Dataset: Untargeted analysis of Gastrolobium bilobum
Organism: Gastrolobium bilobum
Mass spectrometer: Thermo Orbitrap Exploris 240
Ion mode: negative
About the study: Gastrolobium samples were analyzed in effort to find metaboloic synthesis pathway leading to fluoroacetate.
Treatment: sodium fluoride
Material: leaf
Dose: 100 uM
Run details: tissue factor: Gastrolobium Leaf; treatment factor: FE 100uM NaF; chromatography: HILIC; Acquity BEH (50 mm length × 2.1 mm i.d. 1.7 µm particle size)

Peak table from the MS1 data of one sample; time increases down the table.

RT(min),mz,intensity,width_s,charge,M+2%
1.91,222.0983,3.0e5,1,-,-
1.91,400.9093,2.0e5,4,-,-
1.91,268.1038,1.2e5,1,-,-
1.91,536.8842,1.0e5,1,-,-
1.91,188.8876,6.1e4,2,-,-
1.91,604.8717,5.7e4,2,-,-
1.91,468.8967,1.4e5,4,-,-
1.91,230.9697,1.2e5,1,-,-
1.91,530.8656,7.6e4,1,-,-
1.92,346.1255,9.8e4,1,-,-
1.92,698.8649,9.3e4,1,-,-
1.92,725.3746,6.3e4,1,-,-
1.92,588.8975,6.5e5,2,-,-
1.92,656.8850,4.4e5,1,1,-
1.92,690.8787,2.6e5,1,-,-
1.92,758.8658,2.0e5,1,-,-
1.92,622.8910,1.6e5,1,-,-
1.92,826.8541,1.3e5,1,-,-
1.92,860.8473,1.0e5,1,-,-
1.92,691.3806,8.4e4,1,-,-
1.92,793.3609,5.5e4,1,-,-
1.92,894.8400,5.2e4,1,-,-
1.92,724.8723,3.1e5,1,-,-
1.92,759.3683,6.3e4,1,-,-
1.92,50.3251,5.3e4,2,-,-
1.92,792.8596,1.9e5,1,-,-
1.92,664.8724,7.9e4,1,-,-
1.93,68.0016,1.2e5,1,-,-
1.93,589.9013,6.2e4,3,-,-
1.93,330.0914,7.4e4,2,-,-
1.93,220.0827,4.0e5,1,-,-
1.93,293.1243,7.3e4,2,-,-
1.94,119.0350,6.8e5,1,-,-
1.94,131.0349,2.3e5,1,-,-
1.94,329.0880,3.9e5,2,-,-
1.94,293.0491,2.5e5,2,1,-
1.94,507.1355,1.9e5,2,1,-
1.94,59.0138,1.7e5,1,-,-
1.94,215.0328,1.4e5,2,-,-
1.94,309.1125,9.5e4,1,-,-
1.94,187.1088,7.8e4,1,-,-
1.94,195.0332,6.4e4,2,-,-
1.94,161.0456,5.2e5,2,1,-
1.94,101.0244,4.6e5,2,-,-
1.94,175.0248,3.2e5,1,-,-
1.94,173.0094,2.1e5,2,-,-
1.94,371.1196,1.9e5,2,-,-
1.94,160.0616,1.5e5,2,-,-
1.94,231.0485,1.2e5,2,-,-
1.94,293.0273,9.1e4,2,-,-
1.94,397.0753,8.5e4,2,-,-
1.94,145.0506,5.6e4,3,-,-
1.94,227.0773,6.1e5,2,1,-
1.94,71.0139,2.1e5,2,-,-
1.94,325.1142,1.5e5,2,-,-
1.94,172.0615,1.3e5,1,-,-
1.94,412.1459,1.2e5,1,-,-
1.94,146.0459,9.5e4,1,-,-
1.94,436.9486,6.9e4,2,-,-
1.94,145.0143,5.9e4,1,-,-
1.95,297.1192,3.1e5,1,-,-
1.95,143.0350,2.4e5,2,-,-
1.95,275.0385,1.5e5,1,-,-
1.95,97.0119,9.5e4,2,-,-
1.95,305.0182,7.7e4,2,-,-
1.95,357.1403,6.7e4,1,-,-
1.95,128.0353,6.3e4,2,-,-
1.95,373.1354,5.2e4,2,-,-
1.95,255.0722,3.2e5,2,-,-
1.95,299.0984,3.1e5,1,-,-
1.95,243.0510,1.3e5,1,-,-
1.95,300.9742,7.0e4,2,-,-
1.95,439.1069,6.7e4,1,-,-
1.95,381.1039,6.6e4,1,-,-
1.95,204.0864,6.2e4,2,-,-
1.95,269.0879,5.7e4,2,-,-
1.95,181.9766,5.4e4,1,-,-
1.95,75.0087,2.2e5,30,-,-
1.95,217.1193,9.4e4,1,-,-
1.95,285.0829,7.7e4,2,-,-
1.95,173.0456,6.4e4,3,-,-
1.95,307.0646,1.7e5,2,-,-
1.95,232.9867,5.5e4,2,-,-
1.96,129.9364,2.0e5,2,-,-
1.96,323.0597,1.7e5,2,-,-
1.96,245.0433,7.5e4,2,-,-
1.96,292.9971,6.0e4,2,-,-
1.96,144.0667,5.7e4,4,-,-
1.96,100.9336,4.5e5,1,-,-
1.96,173.9262,4.4e5,1,-,-
1.96,144.9234,4.2e5,2,-,-
1.96,229.0484,2.3e5,2,-,-
1.96,182.9778,7.1e4,4,-,-
1.96,61.9884,6.3e5,3,-,-
1.96,145.9236,5.5e4,1,-,-
1.96,68.9958,1.2e5,4,-,-
1.97,397.0965,2.8e5,1,1,-
1.97,283.1035,1.7e5,1,-,-
1.97,319.0802,1.3e5,1,-,-
1.97,346.0989,1.0e5,1,-,-
1.97,98.9068,1.0e5,2,-,-
1.97,116.9286,1.0e5,3,-,-
1.97,155.8742,9.7e4,2,-,-
1.97,138.8601,8.1e4,1,-,-
1.97,308.0987,7.9e4,1,-,-
1.97,132.9918,2.9e5,19,-,-
1.97,411.1122,2.4e5,1,-,-
1.97,360.1148,9.4e4,1,-,-
1.97,333.0959,8.9e4,1,-,-
1.97,462.8779,7.7e4,2,-,-
1.97,157.8719,7.7e4,1,-,-
1.98,136.8631,3.2e5,1,-,-
1.98,278.0993,1.1e5,1,-,-
1.98,394.8908,2.8e5,2,-,-
1.98,105.0193,6.5e5,2,-,-
1.98,326.9034,2.0e5,4,-,-
1.98,173.0067,1.5e5,2,-,-
1.98,387.1146,2.9e5,1,1,-
1.98,200.0928,8.2e4,1,-,-
1.98,455.1018,5.9e4,1,-,-
1.99,211.0823,2.3e5,1,-,-
1.99,190.8884,8.9e4,1,-,-
1.99,258.9257,8.9e4,1,-,-
1.99,263.9277,6.3e4,1,-,-
1.99,237.0252,1.5e5,1,-,-
1.99,119.0350,1.3e5,1,-,-
1.99,189.0405,1.3e5,2,-,-
1.99,194.0751,1.1e5,1,-,-
1.99,188.9418,8.6e4,1,-,-
1.99,171.0299,8.0e4,2,-,-
1.99,118.0510,7.2e4,1,-,-
1.99,111.0087,6.4e4,1,-,-
1.99,249.9423,5.7e4,1,-,-
1.99,297.0464,5.5e4,1,-,-
1.99,285.0204,5.2e4,4,-,-
1.99,274.9739,4.8e5,1,-,-
1.99,229.9372,3.9e5,1,-,-
1.99,217.0330,3.2e5,2,-,-
1.99,129.9758,2.9e5,3,-,-
1.99,217.1194,2.2e5,1,-,-
1.99,130.0510,2.1e5,1,-,-
1.99,233.9296,1.9e5,1,-,-
1.99,99.0088,1.9e5,1,-,-
1.99,173.0092,1.9e5,1,-,-
1.99,129.0193,1.5e5,1,-,-
1.99,357.1040,1.4e5,3,-,-
1.99,261.9255,1.2e5,1,-,-
1.99,198.0384,1.2e5,1,-,-
1.99,172.9579,1.0e5,2,-,-
1.99,193.0354,9.7e4,2,-,-
1.99,259.9251,9.4e4,1,-,-
1.99,255.9271,9.0e4,1,-,-
1.99,218.9637,8.3e4,1,-,-
1.99,195.0333,8.0e4,1,-,-
1.99,142.9818,7.7e4,4,-,-
1.99,181.0718,7.3e4,1,-,-
1.99,203.0174,7.2e4,2,-,-
1.99,371.1196,6.6e4,1,-,-
1.99,57.9757,6.2e4,2,-,-
1.99,257.9255,5.4e4,1,-,-
1.99,142.9987,5.3e4,1,-,-
1.99,411.9561,5.3e4,1,-,-
1.99,469.1681,5.3e4,1,-,-
1.99,186.0384,5.2e4,1,-,-
1.99,144.0302,1.9e5,1,-,-
1.99,189.9969,1.6e5,2,-,-
1.99,212.0177,1.0e5,1,-,-
1.99,231.0483,9.4e4,1,-,-
1.99,233.9707,8.5e4,1,-,-
1.99,269.0700,8.2e4,1,-,-
1.99,187.1088,7.7e4,1,-,-
1.99,264.9345,7.2e4,4,-,-
1.99,237.0617,6.0e4,2,-,-
1.99,306.9193,5.8e4,4,-,-
1.99,88.0040,5.3e4,2,-,-
1.99,203.9368,5.2e4,1,-,-
2.00,234.0232,1.3e5,5,-,-
2.00,240.9944,6.8e4,1,-,-
2.00,275.9814,5.3e4,1,-,-
2.00,190.9285,4.2e5,10,-,-
2.00,364.1547,1.0e5,1,-,-
2.01,307.0669,2.2e5,1,-,-
2.01,258.9159,1.6e5,4,-,-
2.01,157.8719,7.4e4,1,-,-
2.01,224.8035,6.2e4,4,-,-
2.02,136.8631,3.0e5,2,-,-
2.02,425.0915,5.3e4,4,-,-
2.02,446.9805,8.8e4,1,-,-
2.02,378.9930,1.1e5,1,-,-
2.02,327.9957,9.3e4,1,-,-
2.02,447.0932,9.2e4,1,-,-
2.02,465.0835,7.4e4,1,-,-
2.02,300.9768,6.8e4,1,-,-
2.02,346.0990,7.0e5,1,1,-
2.02,283.1035,6.6e5,1,1,-
2.02,302.0729,5.8e5,1,-,-
2.02,275.0539,5.2e5,1,-,-
2.02,353.0702,4.9e5,1,1,-
2.02,319.0801,4.6e5,1,1,30
2.02,285.0828,2.8e5,1,-,-
2.02,277.0530,2.0e5,2,-,-
2.02,101.0244,8.6e4,2,-,-
2.02,493.1776,8.2e4,1,-,-
2.02,403.0669,5.3e4,1,-,-
2.02,389.1303,3.0e5,1,-,-
2.02,433.1563,2.0e5,1,1,-
2.02,345.1040,1.9e5,1,-,-
2.02,419.1409,7.9e4,1,-,-
2.02,227.0601,6.9e4,2,-,-
2.02,174.0772,6.9e4,1,-,-
2.02,403.1459,6.1e4,1,-,-
2.02,309.0828,6.1e4,2,-,-
2.03,375.1147,8.0e4,1,-,-
2.03,449.1513,7.3e4,1,-,-
2.03,221.0667,6.8e4,1,-,-
2.03,184.9929,6.1e4,8,-,-
2.03,431.1406,5.5e4,1,-,-
2.03,457.9884,5.1e4,1,-,-
2.03,89.0244,6.1e5,2,-,-
2.03,477.1826,1.1e5,1,-,-
2.03,463.1669,6.9e4,1,-,-
2.03,350.1071,5.6e4,1,-,-
2.03,327.1297,5.9e5,1,1,-
2.03,259.0912,5.9e5,1,-,-
2.03,446.1880,5.2e5,1,1,-
2.03,254.0258,4.1e5,1,-,-
2.03,258.9790,3.8e5,1,-,-
2.03,390.1250,2.7e5,1,1,-
2.03,135.0299,2.7e5,3,-,-
2.03,441.1226,2.6e5,1,1,-
2.03,363.1064,2.4e5,1,-,-
2.03,322.0133,2.3e5,1,-,-
2.03,310.0779,2.0e5,1,-,-
2.03,233.9363,1.2e5,2,-,-
2.03,302.0469,1.2e5,1,-,-
2.03,390.0008,1.1e5,1,-,-
2.03,188.9419,1.0e5,1,-,-
2.03,217.9758,8.4e4,1,-,-
2.03,298.1144,8.0e4,1,-,-
2.03,292.0675,7.9e4,1,-,-
2.03,312.1302,7.0e4,1,-,-
2.03,395.0657,6.2e4,1,-,-
2.03,444.1721,5.2e4,1,-,-
2.03,93.0079,5.1e5,6,-,-
2.03,304.0341,2.2e5,1,-,-
2.03,290.0859,9.8e4,1,-,-
2.03,246.0596,7.6e4,1,-,-
2.03,372.0215,6.0e4,1,-,-
2.03,276.0701,5.5e4,1,-,-
2.03,304.9845,5.5e4,1,-,-
2.03,262.9752,5.5e4,1,-,-
2.03,249.9423,5.4e4,1,-,-
2.03,337.0341,5.3e4,1,-,-
2.04,371.1196,1.8e5,1,-,-
2.04,173.0093,1.6e5,1,-,-
2.04,388.1461,1.1e5,1,-,-
2.04,353.9512,7.6e4,1,-,-
2.04,215.9495,6.3e4,1,-,-
2.04,421.9382,6.1e4,1,-,-
2.04,388.1100,5.5e4,1,-,-
2.04,269.0878,4.0e5,1,1,-
2.04,305.0644,9.0e4,1,-,-
2.04,226.9964,1.5e5,4,-,-
2.04,332.0835,8.8e4,1,-,-
2.04,182.0571,7.8e4,1,-,-
2.04,233.0279,7.5e4,2,-,-
2.04,385.1354,5.6e4,1,-,-
2.05,89.0244,5.1e5,3,-,-
2.05,217.0829,2.1e5,1,-,-
2.05,239.0654,7.9e4,1,-,-
2.05,294.0444,7.4e4,3,-,-
2.05,146.9660,2.6e5,2,-,-
2.05,197.9632,1.4e5,2,-,-
2.05,271.0684,1.3e5,1,-,-
2.05,250.0181,5.7e4,2,-,-
2.05,434.0095,5.2e4,1,-,-
2.05,344.0402,6.1e5,1,1,-
2.05,366.0221,9.0e4,1,-,-
2.05,68.9958,9.3e4,2,-,-
2.05,435.8942,7.6e4,2,-,-
2.05,300.9203,6.8e4,3,-,-
2.05,220.0075,5.8e4,2,-,-
2.05,412.0277,5.3e4,1,-,-
2.06,394.8908,1.5e5,2,-,-
2.06,462.8783,5.8e4,2,-,-
2.06,259.0436,3.9e5,2,-,-
2.06,276.0337,3.7e5,2,1,-
2.06,367.9065,2.5e5,6,-,-
2.06,295.1036,6.7e4,1,-,-
2.06,225.0615,1.3e5,1,-,-
2.06,321.0829,8.7e4,1,-,-
2.06,359.1197,9.2e4,1,-,-
2.07,203.1037,5.5e4,1,-,-
2.07,342.0743,2.5e5,1,-,-
2.07,410.0618,7.8e4,1,-,-
2.07,186.9342,5.3e4,2,-,-
2.07,460.1672,8.7e4,2,-,-
2.08,550.0246,2.2e5,1,1,-
2.08,475.1307,1.2e5,1,-,-
2.08,436.0314,8.7e4,1,-,-
2.08,662.2092,6.6e4,1,-,-
2.08,143.9520,6.5e4,1,-,-
2.08,504.0185,6.3e4,1,-,-
2.08,175.9418,5.1e4,1,-,-
2.08,521.1724,6.4e5,1,1,-
2.08,505.0988,4.4e5,2,1,-
2.08,534.1757,4.2e5,2,1,-
2.08,233.9297,3.7e5,1,-,-
2.08,400.0917,1.9e5,1,-,-
2.08,642.0349,1.8e5,1,1,-
2.08,188.9416,1.7e5,1,-,-
2.08,185.9474,9.4e4,1,-,-
2.08,267.9530,8.4e4,1,-,-
2.08,157.9313,8.2e4,1,-,-
2.08,533.1361,3.1e5,1,1,-
2.08,482.0370,2.1e5,1,1,-
2.08,475.1667,1.3e5,1,-,-
2.08,249.9424,1.3e5,1,-,-
2.08,129.9364,1.1e5,2,-,-
2.08,54.5739,7.7e4,1,-,-
2.08,203.9368,6.9e4,1,-,-
2.08,349.8671,6.4e4,1,-,-
2.08,417.1255,5.7e4,1,-,-
2.08,202.0725,5.4e4,1,-,-
2.08,141.9364,5.3e4,1,-,-
2.08,683.2249,6.5e5,1,1,-
2.08,729.2302,3.7e5,1,1,-
2.08,50.5672,1.9e5,2,-,-
2.08,431.1406,1.7e5,2,-,-
2.08,415.1094,1.1e5,1,-,-
2.08,459.0445,7.3e4,2,-,-
2.08,96.7796,5.8e4,1,-,-
2.08,429.1249,5.2e4,1,-,-
2.09,59.2418,8.0e4,1,-,-
2.09,409.0965,6.8e4,1,-,-
2.09,166.9936,6.1e4,9,-,-
2.09,441.0336,1.3e5,2,-,-
2.09,509.0210,1.0e5,2,-,-
2.09,461.1512,7.4e4,2,-,-
2.09,471.0758,7.4e4,2,-,-
2.09,487.1079,5.2e4,1,-,-
2.09,523.0892,2.7e5,2,-,-
2.09,355.1246,2.2e5,1,-,-
2.09,445.0730,7.2e4,1,-,-
2.09,418.1203,4.3e5,1,-,-
2.09,469.1174,3.7e5,1,1,-
2.09,547.1880,2.3e5,1,-,-
2.09,472.0918,5.5e4,1,-,-
2.10,391.1016,1.4e5,1,-,-
2.10,160.0615,1.1e5,1,-,-
2.10,184.9928,5.3e4,2,-,-
2.10,248.9602,1.8e5,2,-,-
2.10,136.8630,1.5e5,3,-,-
2.10,258.9159,1.1e5,1,-,-
2.10,316.9478,1.0e5,1,-,-
2.10,234.0233,8.9e4,1,-,-
2.10,335.0621,6.4e4,2,-,-
2.10,427.1070,5.7e5,1,1,-
2.10,132.8679,4.8e5,2,-,-
2.10,505.1774,4.6e5,3,1,-
2.10,276.0337,4.6e5,2,1,-
2.10,146.9660,1.6e5,2,-,-
2.10,367.9066,1.5e5,1,-,-
2.10,394.8911,1.1e5,1,-,-
2.10,129.9758,8.3e4,1,-,-
2.10,277.0541,6.9e4,2,-,-
2.10,313.1140,5.9e5,1,1,-
2.10,299.9192,4.8e5,2,1,-
2.10,259.0436,3.5e5,1,-,-
2.10,349.0907,3.4e5,1,1,31
2.10,134.8652,3.0e5,3,-,-
2.10,463.1670,1.5e5,1,-,-
2.10,479.1621,1.5e5,1,-,-
2.10,254.0154,1.1e5,3,-,-
2.10,523.1878,1.0e5,1,-,-
2.10,180.9731,9.2e4,1,-,-
2.10,197.9632,8.9e4,1,-,-
2.10,419.1406,7.0e4,1,-,-
2.10,204.0856,6.9e4,4,-,-
2.11,281.0878,6.9e5,1,1,-
2.11,89.0244,5.0e5,6,-,-
2.11,349.0754,1.4e5,1,-,-
2.11,215.0328,1.1e5,1,-,-
2.11,417.0118,5.3e4,1,-,-
2.11,225.0616,3.6e5,1,1,33
2.11,105.0193,1.7e5,2,-,-
2.11,226.9965,1.5e5,2,-,-
2.11,459.1834,1.0e5,1,-,-
2.11,242.0518,6.1e4,1,-,-
2.11,381.1006,5.2e4,1,-,-
2.11,227.0549,5.5e5,1,-,-
2.11,213.0493,5.2e5,1,-,-
2.11,281.0367,2.3e5,1,-,-
2.11,203.1038,9.2e4,1,-,-
2.11,349.0240,8.1e4,1,-,-
2.11,327.0311,7.7e4,2,-,-
2.11,127.0513,7.3e4,1,-,-
2.11,487.1780,7.2e4,1,-,-
2.11,250.0181,6.9e4,2,-,-
2.11,293.0491,5.6e4,1,-,-
